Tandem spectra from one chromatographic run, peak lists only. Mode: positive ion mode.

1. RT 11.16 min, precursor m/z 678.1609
Ion m/z	87.049	108.089	115.081	117.096	157.127	175.137	186.130	233.179	313.204	351.228	371.242	380.249	389.254	409.270	409.773	438.290	438.793	447.295	448.299	467.311	496.336	496.836	505.336	506.346	525.356	525.856	554.378	554.876	563.377	583.390	621.419	674.453	674.701	674.953	675.200	675.454
relative abundance	14	18	17	63	22	34	16	19	15	24	20	32	57	49	15	56	17	68	14	40	26	18	45	13	35	15	18	14	36	16	42	25	98	100	63	31

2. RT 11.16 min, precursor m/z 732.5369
Ion m/z	99.086	117.097	175.138	361.223	380.251	389.254	395.255	409.270	419.265	424.276	424.778	438.292	447.296	453.297	467.312	477.306	482.313	496.334	505.338	511.336	525.356	535.348	540.358	540.859	563.377	569.381	593.387	621.420	651.432	679.460	686.805	687.141	687.475	709.474	723.489	730.832
relative abundance	39	100	69	31	45	52	46	69	59	56	32	73	57	69	58	51	83	52	53	61	40	41	44	34	48	38	41	37	49	62	41	35	36	54	31	39

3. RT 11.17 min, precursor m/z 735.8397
Ion m/z	99.085	117.096	157.128	175.137	233.178	361.222	380.249	389.255	395.256	409.271	419.263	424.276	438.291	438.796	447.296	453.296	453.795	467.312	477.304	482.317	496.333	505.336	511.338	511.841	525.353	540.359	540.859	563.380	569.384	621.419	651.431	679.463	686.802	687.144	709.470	735.838
relative abundance	3	6	2	4	2	3	4	4	3	4	4	5	4	3	5	5	2	5	4	5	5	3	5	3	4	3	2	3	3	4	3	4	3	3	3	100

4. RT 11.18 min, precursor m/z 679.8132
Ion m/z	87.050	99.086	108.090	115.080	117.096	157.110	157.126	175.138	186.129	233.179	313.202	331.210	351.230	371.242	380.250	389.255	409.271	409.773	438.291	438.794	447.296	448.299	467.311	467.813	496.334	505.338	506.342	525.353	525.859	554.375	563.379	564.378	621.421	622.425	677.411	677.457
relative abundance	20	27	20	24	66	23	33	59	32	37	29	22	21	22	36	70	55	21	63	25	100	18	62	22	52	80	21	34	17	23	84	17	82	20	36	27

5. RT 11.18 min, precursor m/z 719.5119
Ion m/z	99.086	117.097	157.110	175.136	186.129	233.180	375.239	389.253	402.262	409.271	431.281	433.279	438.295	447.296	460.304	467.313	467.817	489.323	491.323	496.338	505.338	518.343	547.365	549.362	563.380	607.403	621.418	665.444	679.467	701.482	701.817	716.156	716.489	716.826	717.160	717.493
relative abundance	27	39	22	34	21	19	19	27	23	30	30	29	27	36	39	31	19	25	25	20	29	22	29	25	33	25	26	20	35	53	30	67	100	76	45	31

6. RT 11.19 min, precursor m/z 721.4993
Ion m/z	115.080	117.096	157.128	175.138	351.227	373.239	375.238	380.250	389.254	409.268	431.282	433.280	438.292	447.294	460.302	467.312	467.811	489.324	489.825	491.323	496.335	496.837	505.336	518.348	525.355	547.368	549.364	554.376	563.375	607.406	621.418	679.459	701.480	701.814	702.153	721.499
relative abundance	4	9	5	5	5	5	5	5	6	7	8	8	9	10	8	11	5	10	5	5	8	4	6	8	5	6	6	6	6	5	6	7	11	12	8	100

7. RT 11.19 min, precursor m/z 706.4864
Ion m/z	117.096	175.137	233.178	313.205	380.247	380.750	389.255	409.270	409.768	438.290	438.795	447.293	467.312	467.814	496.332	496.835	505.339	525.352	525.857	554.373	563.378	583.397	621.419	679.462	686.806	687.139	687.474	687.810	688.144	702.819	702.979	703.153	703.229	703.479	703.725	706.489
relative abundance	5	7	4	5	8	4	8	11	4	9	6	12	11	6	11	8	8	6	4	5	7	4	11	10	58	55	39	18	4	10	10	6	19	19	7	100

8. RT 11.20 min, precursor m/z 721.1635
Ion m/z	117.096	157.127	175.137	186.129	373.240	375.237	380.249	389.255	402.264	409.271	431.284	433.280	438.291	447.300	460.305	467.312	467.813	489.326	489.828	491.325	496.336	505.337	518.348	525.353	547.367	549.366	563.379	607.406	621.423	665.446	679.462	701.481	701.817	702.153	718.728	721.164
relative abundance	8	3	4	3	3	3	4	4	7	5	5	5	6	5	7	6	4	5	3	3	4	4	4	3	3	3	4	4	5	4	6	4	5	4	3	100

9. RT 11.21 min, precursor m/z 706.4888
Ion m/z	117.096	175.137	186.129	380.250	380.751	389.252	409.273	409.772	438.290	438.792	447.297	467.313	467.817	496.333	496.835	505.337	525.354	525.857	554.380	563.380	583.399	621.421	679.462	680.465	686.809	687.141	687.475	687.812	688.145	702.821	702.979	703.160	703.232	703.482	703.731	706.490
relative abundance	5	5	4	7	3	7	8	3	9	5	7	9	4	6	5	7	5	4	3	8	3	9	9	3	35	35	24	11	3	5	7	5	12	11	7	100

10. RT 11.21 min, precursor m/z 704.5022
Ion m/z	99.086	117.096	175.136	186.129	226.956	313.202	331.211	380.248	389.255	409.269	409.773	438.292	438.794	447.295	467.315	467.813	496.335	496.833	505.337	525.354	525.857	554.371	563.379	621.421	679.462	680.468	685.960	686.806	687.142	687.474	701.483	701.818	702.152	702.484	702.819	702.977
relative abundance	3	7	6	4	5	4	3	4	6	6	4	8	4	10	6	4	7	5	8	4	4	5	8	6	9	3	3	16	15	5	86	100	72	28	11	11

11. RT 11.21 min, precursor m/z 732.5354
Ion m/z	99.086	117.096	157.127	175.137	361.223	366.232	380.250	389.256	395.256	409.271	419.267	424.277	438.293	447.297	453.297	453.798	467.312	477.307	482.318	482.821	496.333	505.336	511.340	511.840	525.355	540.360	563.380	569.382	593.389	621.422	651.431	679.464	706.159	706.489	706.825	709.473
relative abundance	52	100	43	58	40	44	55	60	71	74	61	76	62	80	93	52	61	43	92	51	57	76	71	43	46	64	55	42	46	60	55	64	40	84	65	59

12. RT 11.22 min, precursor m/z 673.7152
Ion m/z	87.050	89.064	108.090	115.081	117.096	157.129	175.138	186.129	197.118	233.181	331.209	374.231	389.250	409.271	439.284	439.779	447.294	467.812	468.304	475.313	497.333	504.331	504.837	505.332	519.335	526.847	563.384	584.383	621.419	651.427	670.208	670.458	670.707	670.955	671.201	671.452
relative abundance	59	27	58	38	87	58	95	28	28	55	28	25	59	25	30	29	53	32	32	37	38	35	27	91	33	26	73	27	65	29	88	100	78	73	55	69

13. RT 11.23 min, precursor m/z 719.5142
Ion m/z	99.086	117.097	157.127	175.138	186.130	233.179	351.230	375.238	380.252	389.256	402.264	409.271	431.284	433.281	438.294	438.795	447.297	460.306	467.314	467.813	489.326	491.323	496.335	505.338	518.349	525.352	547.367	549.363	563.379	607.406	621.420	665.445	679.464	701.484	716.493	716.827
relative abundance	57	74	53	78	51	45	41	62	43	65	67	82	95	66	90	40	100	91	81	43	85	67	59	76	53	58	50	51	63	65	59	55	89	40	63	58

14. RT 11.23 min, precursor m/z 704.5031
Ion m/z	87.050	115.080	117.096	175.138	226.958	331.214	351.229	380.249	389.254	409.270	409.773	438.291	438.795	447.295	467.315	467.816	496.334	496.837	505.337	525.354	525.858	554.379	563.380	583.396	621.421	679.465	680.468	686.808	687.143	687.471	701.483	701.817	702.152	702.486	702.823	702.978
relative abundance	6	6	11	10	6	7	6	15	15	14	6	19	7	17	16	10	10	7	14	10	7	8	15	6	15	17	7	19	14	8	88	100	67	29	15	13

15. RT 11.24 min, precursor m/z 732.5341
Ion m/z	99.086	115.082	117.097	157.127	175.139	186.129	233.179	361.222	380.249	389.258	395.255	409.273	419.264	424.276	438.292	447.296	453.297	460.303	467.313	477.305	482.318	482.822	496.332	505.337	511.339	535.348	540.361	563.379	593.390	621.420	651.430	679.463	706.489	706.823	707.155	709.471
relative abundance	36	33	74	35	74	32	37	35	50	41	45	58	53	54	53	62	70	35	54	45	62	34	51	35	65	40	42	48	37	48	41	60	100	64	44	41

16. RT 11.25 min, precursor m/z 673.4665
Ion m/z	87.049	108.091	115.081	117.096	133.091	175.138	233.179	389.253	409.273	431.290	432.284	438.301	447.298	460.301	467.309	475.313	482.322	496.336	497.333	504.328	505.336	541.354	555.367	563.379	605.407	621.419	652.940	669.952	670.213	670.459	670.703	670.955	671.461	671.801
relative abundance	12	20	12	48	14	46	19	27	13	17	14	13	17	15	17	13	23	12	14	14	31	14	16	26	14	21	14	51	52	100	41	40	13	12

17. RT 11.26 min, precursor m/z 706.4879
Ion m/z	117.096	157.126	175.138	186.128	313.202	351.228	371.244	380.248	380.750	389.254	409.271	409.771	438.291	438.794	447.294	467.312	467.813	496.334	496.833	505.338	525.355	525.857	554.376	563.379	583.392	621.419	679.462	680.464	686.808	687.141	687.475	687.808	703.228	703.479	703.730	706.488
relative abundance	6	3	5	4	3	4	3	6	3	8	9	5	11	4	8	10	6	9	4	8	6	3	4	7	3	8	7	3	10	11	6	3	4	5	3	100

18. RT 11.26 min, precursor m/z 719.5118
Ion m/z	99.086	115.080	117.096	157.128	175.137	186.129	233.179	373.241	375.239	389.254	402.262	409.272	431.282	431.786	433.280	438.289	447.295	460.304	467.313	489.325	489.830	491.323	496.332	505.337	518.345	525.352	547.368	549.364	554.373	563.378	607.404	621.420	665.447	679.461
relative abundance	48	49	90	55	100	40	56	53	49	72	49	69	88	45	74	66	83	73	71	89	34	69	49	78	66	39	53	56	46	66	48	85	58	88

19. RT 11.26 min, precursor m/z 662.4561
Ion m/z	117.094	133.092	157.128	175.137	177.118	226.955	233.177	405.251	409.263	409.777	417.267	432.268	446.289	447.288	467.307	468.300	496.338	497.326	505.339	541.852	554.376	555.368	562.378	563.364	570.884	598.403	613.415	621.415	659.205	659.448	659.687	659.941	660.186	660.450
relative abundance	56	68	49	68	61	55	60	54	74	49	63	47	49	79	53	58	60	55	62	47	62	54	61	49	51	56	56	56	61	100	69	90	73	60

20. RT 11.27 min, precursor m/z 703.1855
Ion m/z	117.096	157.108	157.127	175.137	186.130	233.179	313.201	331.212	351.229	371.244	380.249	380.750	389.255	409.272	409.773	438.291	438.794	447.297	467.314	467.814	496.333	496.834	505.336	525.353	525.855	554.374	563.379	583.397	621.420	622.423	679.462	680.466	699.971	700.225	701.481
relative abundance	38	13	19	29	25	19	21	14	18	17	37	15	42	50	22	55	21	61	56	26	49	27	46	32	14	26	43	15	49	16	54	24	15	15	100

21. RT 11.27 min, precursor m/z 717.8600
Ion m/z	99.086	115.081	117.096	157.126	175.137	186.128	313.205	373.240	375.238	380.249	389.255	402.264	402.766	409.272	431.285	431.787	433.276	438.293	447.295	460.304	460.805	467.313	489.326	489.828	491.321	496.331	505.335	518.347	525.357	547.366	549.361	563.379	607.402	621.422	665.445	679.462
relative abundance	48	36	82	41	67	38	38	59	55	56	69	69	37	68	87	45	66	89	82	100	52	81	78	45	56	74	84	53	49	43	51	61	48	84	57	79

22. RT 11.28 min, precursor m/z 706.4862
Ion m/z	99.085	117.096	157.110	157.124	175.136	186.129	313.201	331.213	351.226	380.248	389.254	409.269	409.772	438.291	438.791	447.296	467.311	467.813	496.331	496.834	505.335	525.352	525.856	554.375	554.879	563.378	621.419	622.423	679.461	680.466	686.804	687.138	687.474	703.230	703.479	706.487
relative abundance	2	5	3	2	4	3	3	2	3	6	6	8	3	8	5	8	9	4	7	3	6	6	3	4	2	6	6	2	8	3	5	5	3	2	3	100

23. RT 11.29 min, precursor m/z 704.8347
Ion m/z	87.050	117.096	157.108	157.126	175.137	186.128	233.179	313.202	351.228	380.248	389.252	409.270	409.773	438.290	438.791	447.294	467.311	467.814	496.332	496.833	505.336	525.352	525.857	554.373	563.378	621.419	679.462	680.465	686.805	687.141	701.478	701.816	702.148	702.483	702.977	703.227
relative abundance	23	48	27	25	48	37	35	29	27	45	67	62	26	81	39	85	77	30	62	33	63	50	26	41	68	61	77	24	40	31	58	100	48	30	30	42

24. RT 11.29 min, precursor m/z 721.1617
Ion m/z	117.096	157.126	175.137	186.130	233.177	373.242	375.236	380.247	389.252	402.263	409.270	431.281	433.280	438.291	438.790	447.295	460.304	460.807	467.311	467.812	489.325	491.321	496.334	505.337	518.347	518.847	525.353	547.363	549.361	554.376	563.380	607.406	621.421	665.447	679.461	721.163
relative abundance	4	2	2	2	2	3	3	3	4	4	3	5	4	4	2	6	5	3	5	3	5	4	4	4	4	2	3	3	4	2	4	3	4	4	4	100

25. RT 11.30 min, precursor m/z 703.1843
Ion m/z	99.085	117.096	157.107	157.126	175.137	186.128	233.179	313.201	331.211	351.228	371.243	380.249	380.750	389.253	409.270	409.773	438.290	438.793	447.295	448.297	467.311	467.812	496.331	496.834	505.336	525.354	525.855	554.376	554.875	563.379	583.395	621.420	679.461	680.468	700.468	701.479
relative abundance	24	55	25	30	54	41	24	28	25	31	27	59	26	70	82	35	100	43	98	23	83	57	63	31	66	53	34	38	27	52	27	74	83	25	26	76

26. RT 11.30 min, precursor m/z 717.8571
Ion m/z	99.085	117.096	157.108	175.137	186.128	233.177	313.202	373.242	375.238	380.249	389.255	402.263	409.270	431.281	431.783	433.280	438.292	447.294	460.302	460.805	467.311	489.324	489.828	491.320	496.331	505.336	518.344	525.353	525.856	547.368	549.360	563.377	607.404	621.417	665.447	679.463
relative abundance	39	96	37	65	37	47	35	61	52	52	65	88	81	82	42	63	72	77	100	46	84	89	36	63	63	72	50	42	37	43	42	58	47	64	67	83

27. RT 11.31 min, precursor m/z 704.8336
Ion m/z	87.050	115.080	117.096	157.109	175.137	186.129	233.178	313.203	331.212	351.226	371.243	380.249	380.750	389.253	409.269	409.771	438.290	438.791	447.293	467.311	467.813	496.332	496.835	505.337	525.353	525.853	554.375	563.377	621.418	622.421	679.461	680.465	686.801	701.479	701.816	703.225
relative abundance	25	23	73	25	50	46	32	27	23	27	23	58	24	73	67	31	84	36	100	75	37	76	37	77	53	23	39	75	71	25	95	32	23	29	42	28

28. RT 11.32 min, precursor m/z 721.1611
Ion m/z	99.085	117.095	157.127	175.136	233.177	313.200	373.239	375.237	380.247	389.252	402.262	409.270	431.282	433.278	438.290	447.295	460.303	460.804	467.311	467.812	489.323	489.827	491.319	496.332	505.334	518.345	525.350	547.362	549.359	563.376	576.388	607.403	621.419	665.442	679.458	721.161
relative abundance	2	3	3	3	2	2	3	2	3	3	4	4	4	4	5	5	4	2	4	2	5	2	3	4	4	3	3	3	2	3	3	3	3	3	4	100

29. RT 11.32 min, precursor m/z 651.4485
Ion m/z	117.096	133.090	175.136	374.233	389.250	391.233	395.259	419.255	425.268	431.279	438.287	446.290	453.295	467.310	475.308	490.307	496.833	511.334	518.347	525.344	526.341	533.348	534.345	548.356	554.368	555.864	563.375	648.433	648.692	648.942	649.181	649.425	651.449
relative abundance	44	49	53	37	44	48	49	37	64	45	51	56	56	39	54	36	44	47	48	35	50	42	41	46	37	40	57	92	46	35	56	78	100

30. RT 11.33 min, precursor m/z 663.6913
Ion m/z	87.050	89.064	115.079	117.096	158.969	175.136	226.953	371.247	389.248	402.259	409.264	435.284	438.285	447.292	453.301	460.300	467.313	475.304	483.302	496.330	496.835	497.826	505.327	525.350	548.362	554.879	555.369	563.372	583.399	611.361	612.407	621.416	663.693
relative abundance	5	4	5	8	7	6	6	4	5	5	5	4	5	6	4	4	6	4	6	11	4	5	4	6	4	4	4	4	4	4	5	5	100

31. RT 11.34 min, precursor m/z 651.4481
Ion m/z	115.080	133.091	158.969	177.118	361.227	380.250	389.252	417.265	419.267	424.276	446.288	461.294	467.313	496.331	504.834	519.342	525.363	533.348	540.355	547.359	555.367	583.394	613.411	621.418	630.925	648.440	648.938	649.185	649.423	651.448
relative abundance	35	65	37	33	37	41	57	35	35	48	43	47	39	41	34	34	51	37	36	42	38	49	34	36	37	77	61	43	60	100

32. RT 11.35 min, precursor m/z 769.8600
Ion m/z	99.085	115.081	117.095	175.137	186.127	226.956	313.201	388.244	389.253	405.249	409.270	417.267	431.285	438.287	438.795	446.288	447.294	463.290	467.310	475.309	475.815	496.329	504.330	504.833	505.335	525.353	533.352	563.378	591.386	621.420	679.465	706.483	721.164	737.497	753.495	769.861
relative abundance	2	3	4	4	2	3	3	3	2	3	3	4	2	3	2	4	3	2	5	4	2	3	5	2	3	2	4	3	3	4	3	2	4	3	3	100

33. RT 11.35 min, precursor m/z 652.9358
Ion m/z	115.079	117.096	133.090	157.125	226.954	233.178	417.262	424.276	431.278	438.285	439.281	447.293	467.310	467.810	475.308	482.320	482.815	489.323	490.316	496.333	504.335	518.340	525.359	526.350	533.345	547.359	554.878	562.369	569.385	583.899	621.420	649.440	652.940
relative abundance	6	6	5	4	7	4	6	4	4	4	5	4	7	7	6	4	5	4	5	6	5	5	4	4	5	5	6	5	5	5	5	4	100

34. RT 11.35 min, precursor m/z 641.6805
Ion m/z	115.080	117.096	373.239	381.235	389.255	395.255	410.260	417.267	424.277	431.283	432.278	438.288	446.290	453.293	460.305	467.809	468.298	475.318	490.312	496.323	497.327	504.331	519.336	533.352	540.865	548.359	554.378	593.388	598.401	638.178	638.428	641.681
relative abundance	4	5	4	3	3	4	4	5	6	5	3	3	3	4	3	3	3	4	3	3	4	3	3	3	3	3	4	3	5	3	4	100

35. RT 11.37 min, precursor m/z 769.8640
Ion m/z	99.086	117.096	157.128	175.138	226.955	380.251	388.249	389.255	405.248	409.273	417.269	438.290	446.289	446.792	447.296	463.291	467.314	475.313	475.814	496.334	504.335	505.339	533.352	562.373	563.381	591.398	620.417	621.422	679.462	695.455	706.489	721.163	721.499	737.509	753.503	769.863
relative abundance	4	6	4	4	3	3	3	3	3	4	6	4	3	3	3	3	4	4	3	3	5	4	4	4	5	3	3	4	4	3	3	4	3	5	3	100

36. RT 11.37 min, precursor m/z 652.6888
Ion m/z	89.065	175.138	177.117	380.250	417.266	424.277	431.288	432.272	433.280	447.293	461.298	467.309	467.810	468.307	475.317	489.319	490.321	496.332	496.835	525.352	533.344	534.355	540.359	555.381	562.378	563.376	567.341	584.388	612.414	621.416	649.441	652.691
relative abundance	4	4	3	4	3	3	4	4	3	3	4	6	3	4	3	3	3	5	3	5	4	3	3	3	3	3	4	4	3	3	3	100

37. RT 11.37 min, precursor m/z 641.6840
Ion m/z	117.097	133.095	349.188	361.220	402.261	403.252	409.266	431.281	439.288	453.297	453.807	468.309	475.311	482.317	490.321	496.837	504.336	525.363	535.348	540.358	554.374	555.361	583.394	606.401	617.412	641.684
relative abundance	4	3	3	3	4	3	3	3	4	6	3	3	4	4	4	3	3	3	4	4	3	4	4	3	3	100

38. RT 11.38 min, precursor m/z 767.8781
Ion m/z	99.085	115.082	117.096	157.127	175.137	226.957	233.180	380.249	388.246	389.255	405.248	409.269	417.272	446.290	447.297	463.294	467.309	475.309	496.334	504.331	505.340	525.355	533.350	554.379	562.372	563.377	579.375	621.419	637.420	679.471	720.828	721.170	737.504	753.506	764.853	765.188
relative abundance	52	32	100	43	58	48	42	35	39	33	47	42	55	45	53	39	33	34	38	36	46	44	39	33	35	47	33	41	37	41	48	50	55	37	57	46

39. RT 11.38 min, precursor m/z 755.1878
Ion m/z	99.087	117.097	157.129	175.136	186.130	380.247	389.258	395.254	409.270	409.773	419.265	424.272	438.294	447.291	453.300	453.799	467.312	467.814	477.307	482.318	496.333	505.339	511.338	511.841	563.385	593.393	621.419	679.466	706.154	706.490	706.827	709.480	735.505	735.838	737.504	755.188
relative abundance	4	4	4	4	4	3	3	3	5	3	4	4	4	4	5	3	4	3	3	6	4	4	6	3	3	3	4	4	8	8	7	3	3	4	4	100

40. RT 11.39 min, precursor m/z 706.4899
Ion m/z	117.097	175.138	186.129	233.180	313.202	331.213	351.230	371.245	380.251	380.754	389.256	409.271	409.774	429.287	438.293	438.794	447.297	448.300	467.313	467.815	496.336	496.836	505.339	506.345	525.357	525.856	554.377	554.881	563.380	564.384	583.398	621.423	622.426	679.464	680.469	706.490
relative abundance	4	4	3	2	3	2	3	3	5	2	5	6	3	2	8	4	7	2	8	4	6	4	6	2	5	3	3	2	5	2	2	6	2	8	3	100

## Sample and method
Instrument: impact
Method: LC-MS C18 positive ESI, maXis Impact
Run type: pooled QC
